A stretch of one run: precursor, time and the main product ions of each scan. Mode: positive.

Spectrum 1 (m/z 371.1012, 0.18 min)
peakList = [(355.0690,1000),(353.1895,168),(173.0644,122),(91.9041,121),(191.7928,108),(343.2229,106),(91.9226,92),(91.8876,90),(262.7781,90),(91.9484,89),(91.8711,83),(91.9616,77),(143.0282,76),(191.8722,70),(316.8880,68),(191.8202,60),(91.9746,59),(191.9532,59)]

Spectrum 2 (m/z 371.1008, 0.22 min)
peakList = [(355.0692,1000),(91.9217,181),(191.7704,140),(143.0332,120),(262.7855,106),(343.2263,101),(91.8686,101),(91.8721,96),(91.9496,96),(191.7888,93),(191.8077,89),(191.8253,87),(316.9191,81),(156.9785,69),(91.9318,67),(91.9764,66),(341.3713,65),(307.6803,65)]

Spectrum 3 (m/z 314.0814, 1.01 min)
peakList = [(296.0735,1000),(226.0683,324),(252.0832,152),(199.0686,89),(248.0520,73),(234.0738,71),(210.0735,41),(191.7715,40),(91.8708,38),(262.8062,38),(143.0335,35),(236.0508,33),(206.0800,31),(91.8881,31),(91.8626,30),(121.0646,25),(176.0314,25),(211.0567,24)]

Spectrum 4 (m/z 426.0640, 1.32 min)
peakList = [(408.0521,1000),(364.0625,381),(191.7773,62),(343.2341,46),(143.0408,40),(262.7871,38),(191.8473,37),(191.9238,36),(191.8171,31),(307.6972,27),(353.2196,27),(168.1840,26),(316.8452,26),(250.1071,25),(317.0142,21),(156.9882,21),(317.1739,21),(348.9153,20)]

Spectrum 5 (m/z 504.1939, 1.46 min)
peakList = [(389.1293,1000),(341.4032,153),(371.1198,135),(486.1812,127),(467.1734,105),(191.7824,57),(343.2327,55),(262.7850,53),(474.9075,48),(143.0317,47),(317.0863,45),(316.8990,42),(307.6769,41),(191.8793,35),(191.8195,33),(231.0975,31),(191.8056,30),(416.0411,29)]

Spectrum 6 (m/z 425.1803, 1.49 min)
peakList = [(407.1913,1000),(226.1184,476),(341.3905,472),(244.1288,339),(350.1330,271),(262.8017,159),(343.2504,141),(187.0714,132),(316.7541,130),(348.9272,119),(143.0244,113),(191.8089,108),(168.1925,91),(353.1758,87),(408.1783,85),(341.3422,80),(191.7897,74),(316.9366,73)]

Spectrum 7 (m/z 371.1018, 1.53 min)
peakList = [(355.0690,1000),(341.3953,335),(353.1814,174),(173.0592,147),(143.0244,141),(343.2385,117),(348.9198,106),(91.9174,90),(262.7953,89),(191.8147,87),(91.9677,87),(91.8667,87),(91.8579,85),(91.9427,77),(91.9081,71),(91.8831,68),(191.8932,64),(91.9368,62)]

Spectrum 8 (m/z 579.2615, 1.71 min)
peakList = [(290.1341,1000),(467.1849,245),(572.1172,216),(272.1225,126),(341.3802,117),(226.1169,101),(343.2405,99),(474.8837,94),(191.9236,88),(191.8479,88),(307.6698,79),(262.7930,78),(348.8892,75),(353.1926,73),(156.9765,66),(191.8121,65),(341.3175,65),(168.1854,56)]

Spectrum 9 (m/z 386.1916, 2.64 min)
peakList = [(210.1595,1000),(341.3837,226),(191.7759,77),(143.0387,76),(343.2204,58),(262.7830,55),(192.1492,51),(353.2151,47),(307.6944,44),(316.6983,44),(341.2783,38),(383.8357,37),(316.7741,36),(168.1812,36),(341.3296,36),(156.9858,32),(283.9747,31),(316.7231,29)]

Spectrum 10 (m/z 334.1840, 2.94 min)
peakList = [(137.0593,1000),(257.1013,773),(239.0909,466),(155.0700,272),(190.9915,176),(191.7676,174),(190.9715,141),(143.0322,141),(91.8978,111),(191.7831,107),(91.8677,101),(91.9503,97),(91.9239,94),(211.0956,90),(91.9123,79),(144.1007,76),(202.0688,74),(190.9532,73)]

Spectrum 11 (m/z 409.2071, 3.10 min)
peakList = [(391.1963,1000),(226.1178,482),(341.4036,474),(244.1287,437),(262.7956,173),(343.2397,145),(198.1247,102),(307.6642,87),(191.8184,80),(348.9027,80),(316.8237,76),(191.8358,75),(353.2299,70),(316.8846,68),(316.9891,67),(191.7875,63),(316.9170,60),(314.8771,59)]

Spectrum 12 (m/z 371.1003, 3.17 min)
peakList = [(355.0688,1000),(341.4105,283),(343.2647,100),(143.0326,96),(91.8732,91),(262.8089,86),(91.8917,83),(91.9188,71),(307.6734,69),(91.9324,69),(191.8332,61),(91.9070,59),(191.8080,58),(91.8970,53),(91.9448,53),(91.8575,48),(316.7800,48),(156.9784,47)]

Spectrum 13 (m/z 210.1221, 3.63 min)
peakList = [(192.0952,1000),(193.1015,501),(191.0890,269),(151.0864,26),(69.0122,16),(68.9940,16),(68.9897,14),(69.0073,13),(91.8703,13),(69.0267,12),(68.9779,12),(91.8992,12),(69.0805,12),(69.0637,11),(191.8231,11)]

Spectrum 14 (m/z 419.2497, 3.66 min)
peakList = [(210.1280,1000),(192.0953,221),(193.1013,117),(341.3919,67),(191.0888,59),(191.7721,37),(143.0397,30),(288.0830,29),(150.0845,26),(262.7863,24),(307.6927,24),(401.1678,21),(343.2294,21),(341.2838,18),(353.2159,16),(191.8682,16),(247.1293,15),(316.9314,13)]

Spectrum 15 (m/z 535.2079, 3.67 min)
peakList = [(210.1280,1000),(192.0952,255),(193.1015,125),(191.0889,65),(341.3917,26),(467.1686,18),(209.1217,11)]

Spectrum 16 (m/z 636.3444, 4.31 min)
peakList = [(619.3182,1000),(480.7427,217),(467.1682,165),(353.1978,132),(173.0682,106),(262.7849,80),(191.8525,73),(191.7726,72),(343.2272,70),(341.3984,68),(474.9232,63),(601.3086,57),(621.3789,53),(191.9377,51),(191.8963,49),(316.8643,49),(486.3873,47),(317.0045,47)]

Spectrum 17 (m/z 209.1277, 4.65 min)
peakList = [(181.0491,1000),(153.0177,680),(191.1067,379),(191.0706,275),(69.0164,273),(69.0270,268),(69.0020,187),(69.0499,176),(91.8804,174),(69.0457,162),(91.9764,157),(69.0959,155),(92.0021,147),(69.0616,142),(69.0789,141),(91.8869,140),(143.0343,138),(68.9983,130)]

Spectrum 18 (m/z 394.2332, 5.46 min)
peakList = [(260.0863,1000),(263.1386,723),(259.0820,544),(235.1428,352),(191.7715,249),(376.1349,238),(262.7907,141),(191.7989,140),(143.0354,133),(191.8745,128),(343.2349,124),(191.8593,98),(307.6825,94),(168.1877,90),(341.4030,88),(341.3511,87),(348.9356,86),(317.0775,80)]

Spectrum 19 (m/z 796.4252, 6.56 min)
peakList = [(647.3199,1000),(665.3311,564),(520.2780,405),(778.4106,277),(672.7854,217),(467.2123,200),(572.1074,198),(760.4053,176),(516.2807,143),(502.2653,114),(403.2018,109),(637.3330,104),(307.6687,89),(534.2807,87),(262.8116,84),(343.2584,76),(353.1909,65),(474.9419,57)]

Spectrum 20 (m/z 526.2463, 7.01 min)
peakList = [(507.2571,1000),(353.0707,521),(349.2365,370),(317.0498,309),(331.2263,303),(508.2610,253),(335.0604,206),(159.0283,140),(489.2458,112),(341.4186,97),(271.2047,81),(467.1693,75),(332.2292,71),(350.2389,64),(177.0393,60),(191.7764,45),(143.0379,34),(191.8461,34)]

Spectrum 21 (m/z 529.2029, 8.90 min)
peakList = [(353.1716,1000),(467.1619,133),(191.8453,70),(343.2206,68),(143.0478,61),(191.9221,56),(191.8172,48),(474.9201,47),(191.7845,38),(168.1814,36),(191.7789,34),(341.3936,33),(191.8723,33),(392.2288,30),(307.7089,29),(170.9733,28),(235.2219,28),(191.9984,27)]

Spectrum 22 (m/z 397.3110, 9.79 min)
peakList = [(335.2188,1000),(379.3130,404),(262.7821,162),(143.0320,143),(343.2255,141),(191.7890,115),(307.6734,109),(316.8929,98),(191.8244,91),(191.8451,82),(191.8658,81),(170.9762,76),(316.9377,76),(191.9037,66),(317.0226,64),(156.9901,63),(156.9768,62),(338.7181,62)]

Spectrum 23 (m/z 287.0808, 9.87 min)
peakList = [(177.0670,1000),(69.0005,165),(69.0386,143),(69.0072,141),(68.9876,113),(68.9925,111),(91.8629,103),(69.0182,103),(68.9851,96),(191.8321,89),(69.0571,86),(69.0916,84),(69.0655,84),(91.9135,83),(262.7835,82),(143.0209,79),(69.0438,79),(68.9711,72)]

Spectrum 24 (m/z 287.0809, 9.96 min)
peakList = [(177.0671,1000),(69.0098,202),(68.9957,184),(69.0155,181),(91.8757,173),(69.0005,151),(69.0438,148),(69.0376,147),(68.9847,145),(91.8632,138),(68.9825,131),(69.0679,129),(91.9147,127),(143.0244,123),(91.9631,117),(191.8307,115),(69.0744,113),(69.0506,113)]

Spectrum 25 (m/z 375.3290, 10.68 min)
peakList = [(313.2368,1000),(211.2053,234),(91.8859,152),(91.9118,141),(262.7838,107),(343.2272,106),(91.9047,98),(191.8089,96),(91.9565,92),(91.9300,92),(91.9755,90),(191.8913,89),(91.9825,82),(143.0237,81),(91.8580,80),(91.9511,80),(353.2163,77),(91.9174,76)]

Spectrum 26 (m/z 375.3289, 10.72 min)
peakList = [(313.2369,1000),(211.2050,306),(91.8833,146),(91.8913,142),(91.9427,139),(91.8601,129),(143.0238,118),(91.9147,117),(91.9043,114),(262.7857,104),(91.9698,98),(191.8747,95),(191.8039,92),(343.2309,92),(191.9582,88),(191.8270,86),(91.8688,81),(348.9407,80)]

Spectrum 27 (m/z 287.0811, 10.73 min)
peakList = [(177.0670,1000),(91.9039,195),(69.0571,188),(69.0330,180),(69.0304,168),(69.0457,155),(69.0256,147),(69.0212,140),(191.8801,137),(69.0133,127),(91.8793,122),(91.9387,120),(91.8884,115),(191.7743,115),(69.0171,112),(143.0245,110),(69.0787,104),(91.9161,103)]

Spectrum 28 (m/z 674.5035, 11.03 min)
peakList = [(657.4771,1000),(572.1046,143),(467.1834,140),(672.7469,128),(503.3046,86),(191.8564,68),(287.2570,61),(474.9155,60),(343.2398,53),(191.9325,53),(243.2309,51),(262.7937,47),(191.7879,45),(348.9212,40),(316.9813,40),(191.8083,38),(191.8847,38),(353.1844,34)]

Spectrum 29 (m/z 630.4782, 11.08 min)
peakList = [(613.4500,1000),(572.1144,150),(467.1718,140),(459.2784,95),(262.7847,70),(343.2290,69),(191.7803,65),(191.8915,59),(243.2316,57),(287.2568,53),(569.4232,52),(191.8783,50),(474.9198,50),(317.0964,46),(191.8147,42),(317.0315,38),(621.2324,37),(316.8929,33)]

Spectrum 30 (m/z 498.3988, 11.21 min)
peakList = [(481.3720,1000),(467.1962,255),(143.0307,135),(191.8318,134),(474.9215,129),(343.2475,126),(307.6737,120),(262.7965,116),(191.8493,108),(191.9097,94),(191.8044,88),(317.0053,80),(317.1361,79),(316.8115,79),(353.1962,78),(383.8473,76),(191.9253,71),(191.8753,66)]

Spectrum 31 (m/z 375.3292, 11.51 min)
peakList = [(313.2365,1000),(211.2041,176),(91.9612,171),(91.8840,146),(91.9104,139),(91.8786,138),(343.2355,137),(262.7929,135),(143.0342,129),(91.9367,129),(191.9121,120),(191.8091,119),(91.8978,118),(91.8915,112),(91.9856,109),(91.9183,103),(191.8524,98),(91.9034,96)]

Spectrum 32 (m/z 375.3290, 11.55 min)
peakList = [(313.2365,1000),(211.2050,244),(91.8878,170),(343.2385,161),(91.9150,156),(191.9376,156),(191.8523,150),(91.8779,139),(91.9441,134),(91.9695,129),(92.0328,117),(143.0331,112),(191.8165,110),(91.9347,109),(191.7979,104),(317.1737,103),(91.9816,101),(191.7685,97)]

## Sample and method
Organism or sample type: Homo sapiens
MS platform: LTQ Orbitrap
Run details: method: positive ionization, DDA, LTQ Orbitrap; time: 24 h; treatment: blueberry (Vaccinium corymbosum) supplement; material: urine
Data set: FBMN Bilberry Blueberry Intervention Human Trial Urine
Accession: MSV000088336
